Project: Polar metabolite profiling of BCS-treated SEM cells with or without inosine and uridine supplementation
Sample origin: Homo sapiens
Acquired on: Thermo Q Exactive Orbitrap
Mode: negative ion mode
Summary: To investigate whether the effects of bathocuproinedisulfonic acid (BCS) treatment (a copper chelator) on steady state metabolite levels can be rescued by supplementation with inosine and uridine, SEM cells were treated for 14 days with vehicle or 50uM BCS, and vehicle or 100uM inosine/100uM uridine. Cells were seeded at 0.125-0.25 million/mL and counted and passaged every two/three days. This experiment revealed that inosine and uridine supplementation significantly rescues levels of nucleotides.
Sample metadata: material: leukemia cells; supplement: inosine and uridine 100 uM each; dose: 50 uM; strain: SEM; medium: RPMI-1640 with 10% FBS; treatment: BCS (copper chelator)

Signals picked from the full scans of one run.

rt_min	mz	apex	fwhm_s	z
7.59	291.036	1.4e7	13	1
7.59	144.970	2.0e6	18	-
7.59	197.809	1.7e6	5	-
7.61	145.009	5.4e6	11	-
7.61	145.062	2.2e6	17	-
7.62	292.072	1.8e6	17	-
7.64	145.015	7.5e8	20	1
7.64	180.992	7.8e6	17	1
7.64	71.014	4.4e6	21	-
7.64	337.041	4.3e6	20	1
7.64	231.051	3.4e6	13	1
7.64	321.046	1.9e6	22	-
7.66	115.005	2.7e7	21	-
7.66	129.021	2.4e7	9	-
7.66	175.017	2.1e6	14	-
7.68	214.997	3.9e6	18	-
7.70	311.062	3.8e6	11	1
7.70	192.024	2.4e6	46	-
7.70	226.013	2.0e6	23	-
7.70	145.061	1.7e6	10	-
7.72	129.021	2.7e7	6	-
7.72	87.009	9.9e6	13	1
7.72	195.052	7.2e6	11	1
7.72	103.004	5.9e6	15	-
7.72	96.970	4.6e6	24	-
7.72	323.062	3.6e6	26	1
7.72	161.010	3.0e6	28	-
7.72	364.057	2.9e6	14	-
7.72	319.048	2.4e6	41	-
7.72	383.047	2.2e6	14	1
7.72	98.967	2.0e6	31	-
7.74	165.041	1.9e8	9	1
7.74	226.997	4.0e7	13	1
7.74	339.074	1.7e7	10	1
7.74	143.000	1.5e7	14	1
7.74	365.053	9.4e6	15	1
7.74	309.063	6.8e6	14	-
7.74	208.986	6.6e6	14	1
7.74	99.009	6.2e6	13	-
7.74	175.032	3.8e6	9	-
7.76	338.078	4.1e6	10	-
7.80	337.058	1.3e7	15	1
7.80	175.018	4.1e6	11	-
7.80	336.062	3.1e6	13	-
7.82	349.058	4.7e6	23	1
7.85	265.056	4.3e6	20	1
7.93	331.072	3.8e6	63	1
7.95	435.078	3.1e6	16	1
7.97	169.015	2.3e6	13	-
8.01	145.063	1.0e7	9	1
8.01	124.009	4.3e6	5	-
8.01	249.025	2.8e6	48	1
8.03	347.043	3.6e6	12	1
8.05	375.037	1.3e7	11	1
8.05	245.030	5.5e6	14	1
8.05	393.048	2.7e6	10	-
8.07	129.021	1.2e7	15	-
8.07	368.055	2.8e6	13	1
8.10	124.009	2.5e7	16	-
8.10	86.000	2.5e6	6	-
8.12	176.029	2.7e8	7	-
8.12	359.043	4.9e7	40	1
8.12	358.046	1.3e7	40	-
8.14	174.963	1.5e7	13	-
8.14	300.039	1.2e7	16	1
8.14	175.001	4.6e6	19	-
8.14	119.036	3.5e6	17	-
8.14	363.057	1.9e6	11	-
8.16	175.017	3.2e7	17	-
8.16	175.086	1.2e7	8	-
8.16	175.012	5.9e6	9	-
8.16	322.021	1.8e6	15	-
8.18	175.014	1.1e7	17	-
8.18	391.032	4.7e6	17	-
8.20	213.982	8.7e6	69	-
8.22	86.001	3.4e6	7	-
8.22	375.002	2.1e6	26	-
8.24	176.029	3.5e8	10	-
8.24	175.032	1.1e8	5	-
8.24	87.009	3.3e7	17	-
8.24	175.036	2.7e7	16	-
8.24	155.000	2.9e6	14	-
8.24	83.014	2.1e6	13	-
8.26	175.034	4.9e7	24	-
8.26	211.002	3.4e6	25	-
8.26	131.036	2.1e6	24	-
8.28	86.001	4.0e6	5	-
8.30	351.057	1.6e8	29	1
8.30	175.018	4.0e7	14	1
8.30	373.039	1.1e7	36	-
8.30	175.041	9.8e6	11	-
8.30	113.026	8.3e6	31	-
8.30	175.009	5.4e6	11	-
8.30	169.993	3.6e6	65	-
8.30	253.002	3.2e6	19	-
8.31	99.009	5.9e6	46	-
8.31	116.008	5.7e6	28	-
8.31	175.008	5.3e6	16	-
8.31	71.014	4.6e6	19	-
8.35	174.018	1.7e7	30	-
